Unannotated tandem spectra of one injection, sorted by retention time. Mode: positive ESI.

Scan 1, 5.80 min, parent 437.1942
m/z,int (%)
100.0793,5
124.0366,6
133.0681,5
134.0674,10
169.0769,7
180.1173,6
180.1413,6
181.0749,7
193.0767,6
196.1116,5
197.1667,5
220.0848,15
221.0935,15
231.0898,5
278.1208,7
303.1140,9
317.1528,7
327.2139,8
330.1906,7
337.1443,100
337.7827,6
338.1464,22
339.1553,6
398.8621,5
406.2468,5
415.0572,6
431.0049,5
437.1912,45

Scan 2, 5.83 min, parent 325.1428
m/z,int (%)
84.0781,6
117.0666,6
120.0838,6
125.0615,6
131.0716,6
140.0688,6
141.0721,7
143.0598,9
154.0681,10
155.0933,6
157.0725,14
158.1081,7
167.0566,6
168.0684,11
173.1382,6
177.1630,6
181.0759,26
182.0784,6
183.0941,7
184.0877,6
185.0633,8
208.0871,41
209.0905,22
218.0955,6
222.1111,6
235.0603,6
237.0485,6
325.1418,100

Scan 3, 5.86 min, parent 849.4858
m/z,int (%)
95.0883,1
97.1011,1
119.0867,3
119.1047,2
120.0885,3
123.1166,2
135.0803,1
178.0530,1
225.2318,1
229.0480,1
241.0806,1
245.1260,1
281.1366,2
299.2559,55
300.2619,10
301.2595,2
415.2113,9
416.2104,3
435.2499,1
437.1918,100
438.1942,17
439.1979,3
453.1710,1
525.8104,1
632.1375,1
643.9927,1
753.3962,1

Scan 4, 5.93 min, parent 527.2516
m/z,int (%)
84.0818,21
130.0653,67
132.0519,23
147.1090,15
162.0981,15
174.0914,25
175.0895,15
229.1570,19
237.0423,16
237.1125,43
249.1119,23
251.1283,38
275.1262,16
279.1229,41
280.1216,43
293.1385,100
294.1424,16
314.1529,15
348.8756,15
354.1702,27
355.1676,28
393.2210,15
396.1274,16
396.1780,33
410.1977,90
427.2495,15
448.2205,16
527.2457,52

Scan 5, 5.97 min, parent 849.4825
m/z,int (%)
81.0726,3
95.0914,3
102.0616,2
103.0419,2
111.1221,2
123.1163,3
129.1104,2
155.0116,4
173.1297,2
178.0450,2
199.1066,3
229.0462,5
299.2570,100
300.2608,14
301.2639,4
339.1831,2
395.7160,2
397.2279,2
437.1917,35
438.1962,9
445.0111,2
472.2606,2
507.2238,2
508.0949,2
513.1975,2
539.6885,3
722.3030,3
730.3224,2

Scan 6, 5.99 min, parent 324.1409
m/z,int (%)
140.0492,7
155.0686,2
167.0290,1
167.0606,83
168.0624,8
169.0750,2
181.0761,2
185.0710,100
186.0727,6
194.0709,7
195.0544,20
196.0573,2
212.0810,11
213.0661,33
214.0689,5
221.0684,1
224.0802,6
235.1171,1
238.0999,2
262.1314,14
263.1292,1
280.1436,73
281.1474,11

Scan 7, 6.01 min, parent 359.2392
m/z,int (%)
120.0796,2
130.0679,2
133.0648,3
140.0513,4
145.1005,2
167.0605,27
168.0662,2
169.0758,2
170.0848,2
171.1157,2
185.0710,26
186.0778,3
187.0783,2
195.0567,2
196.0557,2
213.0645,5
223.0760,2
249.0433,2
256.0908,2
296.1183,5
311.0802,19
312.0847,7
313.0921,2
314.1267,12
315.1301,3
329.0923,3
357.0845,2
359.2390,100

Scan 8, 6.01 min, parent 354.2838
m/z,int (%)
93.0448,12
102.0918,12
103.0766,43
104.0817,12
117.0602,12
133.0656,70
143.0867,18
164.1432,11
167.0900,11
169.0848,11
172.1327,13
208.1402,11
221.0928,13
237.0149,11
240.0843,12
242.0323,12
255.0911,12
263.0077,11
278.0949,15
282.1077,13
295.1104,12
295.1957,13
310.0961,18
311.0811,100
314.2180,13
328.1075,22
329.0979,19
334.2375,11

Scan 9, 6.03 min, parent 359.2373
m/z,int (%)
84.0800,12
96.0833,11
105.0818,13
131.0761,12
133.0628,28
140.0476,11
156.0967,10
167.0612,18
169.0898,10
171.0261,11
178.0584,11
185.0707,25
207.0576,14
211.0885,17
214.0430,11
239.1679,10
245.1594,11
277.1741,10
303.1165,18
311.0823,34
312.0823,34
314.1272,23
317.0946,12
333.1191,12
341.1446,10
357.2033,10
357.2572,13
359.2373,100

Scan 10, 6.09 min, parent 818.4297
m/z,int (%)
86.0976,15
130.0646,59
131.0685,15
144.0795,31
159.0920,23
177.1250,17
202.0686,13
252.1735,52
253.1769,17
266.1904,59
278.1903,77
279.1942,25
295.2153,54
296.2194,14
297.1441,35
315.1517,28
351.1320,18
358.1981,25
363.1350,20
368.1581,18
436.3104,15
487.2574,100
488.2631,22
504.2839,49
505.2831,26
609.3620,40
610.3628,17
637.3481,13

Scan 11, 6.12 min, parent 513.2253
m/z,int (%)
127.0858,10
130.0645,100
131.0684,14
144.0791,14
156.0821,13
174.0895,29
180.1199,9
182.1048,8
183.0919,14
195.0907,29
198.9766,9
204.9948,9
207.0032,9
211.0860,15
212.0865,13
237.0985,33
238.1095,12
275.1328,9
277.0815,9
286.1913,9
319.0530,11
331.2063,12
356.1744,32
357.1744,10
368.1743,45
369.1841,12
384.1694,35
396.1732,9

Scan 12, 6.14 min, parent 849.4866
m/z,int (%)
95.0859,4
125.1319,3
140.0759,3
155.0100,3
158.9616,2
186.1235,2
201.1116,2
219.0007,2
243.2274,3
250.1927,2
262.2507,2
299.2573,100
300.2592,22
300.3063,2
301.2635,5
303.1202,2
337.1524,3
368.7086,2
407.1540,3
436.2521,3
437.1916,78
438.1910,14
439.1933,3
487.2243,2
512.2347,2
535.2053,2
545.1192,2
718.3079,2

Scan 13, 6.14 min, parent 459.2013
m/z,int (%)
108.0406,8
112.0755,8
116.0687,13
118.0040,9
133.0704,9
134.0651,8
138.0600,8
140.0618,8
151.0749,7
176.1116,8
177.1683,9
184.1465,9
201.1652,9
220.0934,8
245.1315,8
248.1162,13
264.1566,8
266.1288,100
267.1328,22
309.2206,7
329.9812,8
337.1419,9
338.1920,9
343.1559,9
348.6717,8
362.1767,8
399.0884,9
447.3375,9

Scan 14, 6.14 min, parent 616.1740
m/z,int (%)
86.0987,13
120.0795,10
185.0917,9
200.0503,9
209.0877,11
215.1321,10
226.9700,11
261.1124,9
270.1017,10
286.9821,10
300.1616,10
310.2763,10
319.1348,10
343.1412,13
353.9472,10
357.9674,12
383.2967,10
395.1551,11
409.1257,10
440.7238,10
445.6952,10
477.9911,10
539.9931,16
557.1615,45
558.0127,10
558.1596,28
588.9747,10
616.1722,100

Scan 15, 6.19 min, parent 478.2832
m/z,int (%)
63.0357,6
81.0691,5
107.0892,7
120.0947,7
121.1025,9
130.0664,11
144.0811,13
145.0870,10
155.1181,7
157.0881,7
170.0964,10
180.0853,5
182.1029,7
183.0905,32
184.0975,6
197.1145,8
211.0863,100
212.0913,12
254.1889,7
266.1884,31
321.0851,5
327.6779,6
340.1425,6
341.2365,7
363.0586,6
445.0031,7
475.3207,8
476.3290,7

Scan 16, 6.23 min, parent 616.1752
m/z,int (%)
89.0619,12
98.0633,9
114.0389,9
115.0366,7
116.0687,8
125.9924,8
138.0553,8
220.1022,7
221.1267,8
233.1331,9
234.1075,8
278.1546,9
279.0902,10
289.1953,8
290.1358,9
355.0212,8
437.3377,7
448.2249,9
502.2204,9
540.0098,13
557.1620,40
558.0154,12
558.1678,19
559.1918,15
601.0378,9
614.1822,13
614.4249,8
616.1739,100

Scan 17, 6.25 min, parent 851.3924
m/z,int (%)
109.1032,4
130.0495,2
137.1087,2
137.1405,3
142.0566,2
153.1341,2
185.0538,2
243.2298,4
291.0050,2
299.2569,100
300.2593,29
301.2682,3
309.0195,2
314.1722,2
330.8990,2
335.1480,3
378.1576,2
419.7436,4
435.1844,3
435.2424,3
436.2563,3
437.1918,38
438.1975,8
523.4728,2
616.1111,2
619.7726,2
644.0020,5
737.6683,2

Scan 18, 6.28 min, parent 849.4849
m/z,int (%)
95.0887,5
120.0533,2
148.0580,2
155.0071,4
195.1188,2
229.0514,2
243.2304,2
262.1251,2
291.0014,3
299.2566,100
300.2617,13
301.2592,6
310.2140,2
337.1107,3
353.1896,2
393.0832,2
435.2441,5
436.2552,2
437.1895,10
437.2669,3
438.1990,4
470.5733,3
528.2224,2
531.2026,2
588.4536,2
595.3350,2
762.8263,2
845.7500,2

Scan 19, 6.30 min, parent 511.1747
m/z,int (%)
111.0739,8
150.0626,8
158.1080,9
179.0757,8
181.0745,12
196.0751,8
208.0914,8
221.0718,14
222.1042,11
223.1094,8
239.1156,8
244.1334,8
249.0652,9
261.1269,8
277.0614,34
278.0663,11
321.1156,12
337.1420,12
338.1306,10
358.6859,9
366.1233,27
367.1237,12
376.1105,8
377.1053,13
394.1176,100
395.1193,25
396.1255,9
511.1715,9

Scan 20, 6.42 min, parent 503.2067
m/z,int (%)
83.0506,13
126.0660,9
133.0648,17
157.1373,9
171.0904,10
222.1010,23
239.1187,10
251.1556,10
262.0973,14
276.1458,27
277.1461,15
281.1495,10
283.1695,10
288.0767,12
291.0743,10
291.1897,12
301.1024,11
304.1106,13
311.1284,12
316.1447,10
318.1589,10
337.1444,57
338.1447,13
344.1371,19
358.1514,11
386.1490,100
387.1527,32
458.1764,10

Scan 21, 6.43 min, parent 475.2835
m/z,int (%)
95.0843,8
107.0870,4
130.0627,3
158.0959,8
168.0800,4
170.0965,11
171.1006,3
181.0833,4
182.0965,8
183.1004,6
184.1108,16
194.0846,3
205.0688,4
213.0700,3
222.1026,41
223.1039,12
224.1027,3
234.1025,6
252.1744,19
253.1767,5
280.1432,10
337.1437,3
339.1593,100
340.1609,27
351.1586,61
352.1656,15
405.1606,6
475.2805,5

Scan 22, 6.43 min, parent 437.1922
m/z,int (%)
105.0737,13
107.0861,14
110.0728,12
112.9885,10
118.9799,13
120.0792,11
133.0635,10
134.0582,10
136.0865,10
152.0463,10
156.0727,20
158.9666,16
205.1457,11
237.1067,12
238.0810,10
239.1096,10
244.1179,10
254.0812,10
263.1495,10
271.0687,13
275.0966,10
297.0462,11
309.2031,10
327.1420,11
374.1252,10
406.1799,10
418.1731,11
437.1921,100

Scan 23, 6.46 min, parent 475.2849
m/z,int (%)
79.0628,6
81.0700,6
95.0868,15
110.0770,6
130.0649,6
135.1171,8
158.0946,11
168.0848,9
170.0952,11
171.1066,8
182.0954,10
184.1123,14
185.1124,7
196.1124,10
222.1019,82
223.1028,10
234.1016,22
252.1741,30
253.1756,8
257.1111,5
295.1923,7
339.1577,100
340.1624,34
341.1595,9
351.1586,80
352.1611,18
352.8635,5
475.2810,16

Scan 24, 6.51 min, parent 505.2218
m/z,int (%)
131.0693,2
215.1262,2
217.0839,2
220.0835,4
222.0995,3
232.0893,2
245.0688,5
246.0752,2
252.1103,3
260.0846,4
262.0991,14
263.1027,2
276.1080,3
283.1059,2
288.0766,16
289.0781,4
304.1083,15
305.1112,3
310.0934,3
332.1787,3
337.1438,14
338.1445,6
346.1165,5
360.1712,5
379.1631,3
388.1638,100
389.1670,28
390.1738,6

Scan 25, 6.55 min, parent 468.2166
m/z,int (%)
103.0540,10
123.8573,7
130.0647,61
131.0680,10
148.0701,7
222.1028,35
233.0704,6
234.1010,17
234.9780,7
257.1079,10
282.1602,6
304.1729,7
306.9631,7
308.3193,8
315.1805,8
329.2052,7
338.1443,8
339.1577,100
340.1640,15
341.1649,10
351.0844,7
351.1594,38
351.2068,11
352.1574,10
388.3290,7
406.1356,9
410.0507,7
465.2502,7

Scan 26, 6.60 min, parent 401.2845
m/z,int (%)
52.0442,3
76.9334,3
102.0536,3
115.9594,3
119.9575,3
123.1130,3
125.0948,3
126.9684,3
130.0903,4
131.0420,3
133.0683,3
136.1095,3
141.0680,3
149.9882,4
151.9812,2
158.0631,2
172.1300,2
178.1087,2
179.0810,3
197.0754,3
201.1256,3
212.9162,3
305.9506,3
312.1355,2
339.1540,5
339.2272,3
367.9950,3
401.2870,100

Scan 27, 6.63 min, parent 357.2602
m/z,int (%)
143.0035,10
167.0566,9
168.0854,9
168.1220,11
184.8998,11
187.1038,10
196.7633,11
202.1673,9
208.0844,10
210.1267,20
211.1536,9
228.1371,15
237.1404,11
238.1393,14
239.0837,19
256.1258,13
257.0938,10
268.2584,10
271.0303,11
285.1206,9
291.1823,13
309.1892,22
329.0575,10
331.1160,9
337.1511,9
340.2275,9
355.2793,19
357.2584,100

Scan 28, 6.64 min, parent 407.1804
m/z,int (%)
86.0176,8
110.0728,11
120.0800,15
130.0653,9
132.0849,12
135.0866,7
138.0231,8
141.0704,7
141.1058,11
145.0621,8
152.0120,8
171.0367,8
173.0963,9
174.0872,13
176.9832,8
178.0939,8
207.1177,8
229.1613,8
233.1232,9
237.0883,8
250.0764,8
250.1329,8
258.0061,8
341.2350,8
353.1734,8
360.2677,8
367.1339,8
407.1801,100

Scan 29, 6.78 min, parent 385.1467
m/z,int (%)
84.0472,9
86.0987,11
95.0845,12
116.0023,9
123.1174,9
130.0685,8
133.0657,42
151.0289,9
175.0396,9
193.0734,19
195.0856,9
207.0867,18
209.0647,9
220.0881,52
222.0963,16
234.1030,30
234.1258,13
235.1089,34
243.0570,9
251.0613,11
253.0632,22
268.0897,100
269.0893,15
270.0811,12
270.1073,9
313.1689,9
345.1864,12
385.1497,21

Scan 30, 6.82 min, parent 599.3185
m/z,int (%)
84.0818,19
101.0602,25
109.0990,15
129.0535,54
130.0541,13
136.0610,13
211.8792,12
247.2367,11
257.1002,13
261.1767,14
270.9518,14
283.0927,13
284.0836,13
293.2095,20
310.0671,14
311.0094,13
312.1778,13
343.2112,12
362.3356,12
380.3332,11
398.6756,12
411.3036,13
427.3018,100
428.3074,31
463.3018,12
491.3000,13
518.1994,12
534.2723,12

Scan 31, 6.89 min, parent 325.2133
m/z,int (%)
77.0451,12
105.0737,13
128.0579,10
130.0518,9
147.0739,11
159.1174,11
159.8700,12
168.0575,10
169.0950,15
175.1422,10
177.0863,13
184.9890,10
204.8013,10
208.1631,12
208.9353,12
215.8820,9
223.1471,11
224.1727,13
227.0898,11
233.1474,11
254.1255,10
257.0172,17
267.0948,11
290.1358,10
309.1754,10
318.1590,10
323.1879,21
325.2101,100

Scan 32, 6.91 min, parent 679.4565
m/z,int (%)
99.0440,4
101.1100,4
110.0707,4
145.0717,4
157.1946,3
165.0944,3
207.1406,3
213.1193,4
215.1437,5
248.8143,3
257.2480,3
288.9993,3
338.1359,5
339.1686,3
345.2135,3
348.2486,3
350.1392,5
365.1330,9
381.3144,4
441.2956,3
455.1593,4
455.3015,4
490.2210,4
492.7328,4
559.2459,4
604.7959,4
673.6666,4
679.4586,100

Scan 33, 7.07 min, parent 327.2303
m/z,int (%)
95.0941,8
97.1050,10
100.9402,9
107.0902,7
109.1010,8
111.0802,9
119.0817,7
125.0926,7
133.0818,8
141.0255,12
150.0285,7
155.0710,9
156.0781,15
160.0560,7
168.0600,7
168.0858,7
183.0529,7
184.0694,8
205.1912,7
208.0283,7
212.0614,7
230.0829,7
257.1383,7
268.2948,7
270.1538,7
285.0457,7
325.2138,9
327.2277,100

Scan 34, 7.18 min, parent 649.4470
m/z,int (%)
110.0707,1
115.0900,2
133.0659,1
147.1139,1
164.9250,2
165.0944,2
169.1054,1
184.0359,1
195.9751,1
264.1243,1
284.1908,1
301.1383,2
304.1769,1
308.2288,1
320.1441,2
327.2300,2
331.2354,2
335.1140,1
341.1981,1
343.8007,1
355.1824,2
371.2186,2
377.2654,1
419.1967,2
420.3874,2
551.3045,1
634.8875,1
649.4483,100

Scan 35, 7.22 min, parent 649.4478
m/z,int (%)
125.0238,11
138.0647,11
170.0891,12
187.1093,12
233.1859,30
239.0912,12
248.1252,12
265.7453,11
277.2137,13
301.1357,27
313.2057,19
327.2341,11
328.2288,16
335.1249,12
346.2072,11
346.2342,12
352.2501,11
361.9386,16
371.2896,12
373.2192,12
421.2560,12
426.2480,11
467.1305,11
562.8975,11
591.3314,12
647.4452,15
647.5919,14
649.4467,100

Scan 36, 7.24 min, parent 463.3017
m/z,int (%)
80.9456,2
99.0777,4
111.0434,3
127.0371,3
133.0636,3
139.0309,2
142.0583,4
142.9393,3
145.1077,3
153.8359,3
156.0738,5
164.9232,3
167.1234,3
186.0905,6
189.0201,3
192.9427,3
199.0966,3
215.0857,4
218.0076,3
236.1802,3
253.0241,3
259.1024,3
308.9411,2
325.2193,3
345.2358,5
380.1898,3
422.9344,2
463.3015,100

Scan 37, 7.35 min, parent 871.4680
m/z,int (%)
123.1195,7
155.0883,7
176.9997,11
177.1709,7
195.0020,12
225.9858,7
231.1183,7
235.7618,7
256.9589,9
274.9690,29
275.9642,7
299.2568,80
300.2615,14
325.2744,13
325.3109,7
401.2074,10
493.2505,13
494.2604,18
507.7770,7
518.2625,7
552.7472,7
555.2064,28
556.2099,10
573.2188,100
573.3233,8
574.2242,31
575.2191,9
871.4677,59

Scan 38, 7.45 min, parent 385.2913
m/z,int (%)
83.0497,3
89.0601,3
98.0574,3
112.0734,3
136.9342,3
163.1109,4
169.1286,3
172.1249,3
179.0864,3
189.1430,3
195.1328,3
200.0503,3
206.0578,2
214.9718,3
219.0742,3
221.1474,3
250.1110,3
250.9416,3
280.9363,3
303.8197,3
315.1878,3
327.1888,3
327.2294,17
344.2357,3
356.7086,3
362.6800,3
377.0028,3
385.2907,100

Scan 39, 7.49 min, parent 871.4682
m/z,int (%)
137.1344,7
176.9912,8
256.9574,14
274.9672,29
291.0576,6
299.2576,63
300.2580,20
301.2591,6
317.7798,5
321.8286,7
325.2683,9
327.2287,6
349.0059,9
363.1572,6
396.0922,5
401.2044,11
475.2526,8
493.2533,11
507.2131,5
555.2083,20
555.3022,6
573.2185,100
573.5836,5
574.2245,19
575.2237,6
748.5327,6
853.4541,6
871.4665,68

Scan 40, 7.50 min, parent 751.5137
m/z,int (%)
107.0718,2
131.0694,3
146.9380,2
164.0108,2
198.0648,2
199.0732,2
207.0892,2
224.1966,3
225.0427,2
257.1863,2
309.1858,2
315.1914,3
321.2367,3
335.0630,2
345.1584,2
359.2134,2
443.1434,3
453.3317,2
455.2296,2
523.0615,2
559.1169,2
612.4960,4
629.6495,2
654.3522,2
667.6750,2
745.4741,2
748.4677,2
751.5151,100

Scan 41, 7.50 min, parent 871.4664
m/z,int (%)
95.0845,7
116.0709,6
191.0258,6
195.0058,16
249.9005,6
251.1558,6
256.9577,17
274.9673,27
296.7004,6
299.2558,69
300.2601,6
301.2609,7
307.2630,7
325.2680,7
336.3268,6
345.2191,6
401.2028,12
481.9649,6
493.2540,18
555.2096,13
556.2037,6
570.3211,6
573.2189,100
574.2236,28
647.2559,6
790.9205,6
853.4520,9
871.4653,76

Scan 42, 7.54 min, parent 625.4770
m/z,int (%)
269.9363,2
289.9413,3
291.9351,1
327.2290,8
328.2339,2
329.9589,1
331.9525,2
332.9494,1
349.9629,1
351.9595,2
393.9701,4
394.9682,2
413.9773,3
415.9728,2
416.9687,2
455.9849,4
456.9882,2
457.9831,2
475.9916,4
477.9868,8
478.9906,2
540.0047,14
541.0080,7
558.0134,4
559.0173,2
622.0280,100
623.0303,47
623.4111,3

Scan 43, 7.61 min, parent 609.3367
m/z,int (%)
102.0878,8
131.0466,9
145.0479,8
170.0580,11
238.1148,8
278.1249,10
291.2287,10
293.1986,8
305.2488,8
309.2802,11
321.2393,26
327.2288,34
328.2322,17
329.2343,10
338.1227,8
339.2557,18
344.2210,8
355.2124,10
369.1668,8
382.1302,8
391.9690,9
425.2267,7
478.2410,9
553.5330,8
590.1380,9
607.3207,16
607.4339,13
609.3413,100

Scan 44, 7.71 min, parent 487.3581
m/z,int (%)
104.0495,3
128.0805,4
155.1281,4
159.0143,3
163.1439,4
164.0287,4
164.9183,3
177.1340,3
184.8897,3
193.0946,4
204.0994,3
204.9181,3
226.1772,3
287.1439,4
305.1543,3
310.2842,3
311.0375,3
325.1980,3
340.2020,4
341.1448,3
357.0392,4
381.3573,3
430.2132,4
447.2830,3
471.7253,3
482.4799,4
485.3659,4
487.3578,100

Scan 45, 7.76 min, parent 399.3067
m/z,int (%)
107.0861,6
115.9617,9
117.9566,8
128.9999,5
129.1015,5
134.9758,6
136.9505,5
140.9217,4
145.0119,5
147.1153,6
159.1120,5
175.0028,4
187.1472,5
201.0102,5
245.1564,5
247.9247,5
264.9584,5
265.9429,4
270.1148,5
286.1948,5
290.9287,5
316.0000,5
319.8489,5
343.2554,5
357.2044,5
381.2447,4
397.1852,4
399.3058,100

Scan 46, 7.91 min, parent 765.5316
m/z,int (%)
87.0438,9
120.9698,9
131.0830,9
133.0865,14
137.0552,9
230.1132,15
250.8188,10
261.1509,10
262.8916,12
265.2496,10
280.1739,9
301.1439,10
303.2344,10
330.2015,9
373.2722,9
379.0782,9
381.2227,9
406.1960,9
436.2202,10
453.2624,15
457.7184,10
545.7598,10
582.1589,12
625.5013,20
681.4069,9
691.4161,9
725.5124,9
765.5289,100

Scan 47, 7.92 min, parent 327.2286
m/z,int (%)
91.0539,8
97.1012,8
107.0511,7
107.0845,7
109.0990,9
116.9699,7
145.0646,7
151.0382,7
161.1342,15
163.0804,10
164.1228,7
177.1313,8
184.2139,8
185.0593,7
190.1257,7
201.1229,8
210.1841,7
211.1218,8
215.1933,7
221.1001,7
233.9099,8
235.2098,6
259.2528,6
265.1428,6
283.2030,10
285.2338,7
325.2168,13
327.2292,100

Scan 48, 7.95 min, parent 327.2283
m/z,int (%)
83.0878,10
93.0736,7
109.0657,11
123.0777,7
124.1208,9
125.1015,8
126.9671,10
135.1179,7
150.0504,7
153.1365,12
165.1284,9
165.1608,7
181.0896,7
186.2211,8
187.1173,9
200.0390,9
209.1882,8
213.0526,9
213.1280,10
213.1570,10
232.2226,8
248.8739,7
256.2559,8
292.1980,7
295.1752,8
325.1712,9
325.2150,7
327.2267,100

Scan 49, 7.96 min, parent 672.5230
m/z,int (%)
89.0602,48
96.1009,19
133.0871,100
177.1107,38
199.1152,18
205.1343,15
219.1213,15
221.1371,34
240.1712,16
265.1626,17
295.9475,16
297.1970,17
301.1542,15
305.2522,16
327.2268,18
343.2260,41
351.2496,17
355.2245,19
365.1348,16
367.1605,18
385.2214,20
389.2307,15
392.3169,15
447.1399,16
459.2758,50
460.2680,22
473.2709,19
672.5193,24

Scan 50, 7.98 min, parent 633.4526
m/z,int (%)
86.0932,1
89.0601,1
97.0659,1
135.0912,1
139.1294,1
194.0154,1
222.1428,1
257.1989,1
268.1158,1
297.2175,1
301.1371,3
305.2715,2
314.0348,1
324.8021,1
327.2304,6
329.2419,1
335.2521,1
337.1038,1
351.2468,5
353.2637,1
355.2369,2
430.1388,1
431.0834,1
543.2180,1
599.2848,1
629.4448,1
631.4365,2
633.4529,100

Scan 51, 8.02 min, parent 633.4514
m/z,int (%)
99.0816,9
165.0894,8
301.1429,24
302.1478,8
304.2842,8
305.2401,13
311.1321,8
312.2867,9
315.0079,10
327.2307,32
328.2384,13
329.2369,9
331.3150,10
332.2527,8
335.1322,8
338.2360,8
347.2488,8
348.2599,8
351.2489,46
351.3083,8
353.2393,8
363.2444,8
402.2517,9
502.8934,8
505.1470,8
528.3436,8
603.1597,8
633.4502,100

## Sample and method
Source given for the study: environmental samples
Acquired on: maXis
Preparation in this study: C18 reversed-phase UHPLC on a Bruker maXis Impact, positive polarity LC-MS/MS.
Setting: cave
Material: bacterial isolate
Study: Cave Bacteria Metabolic Profiling
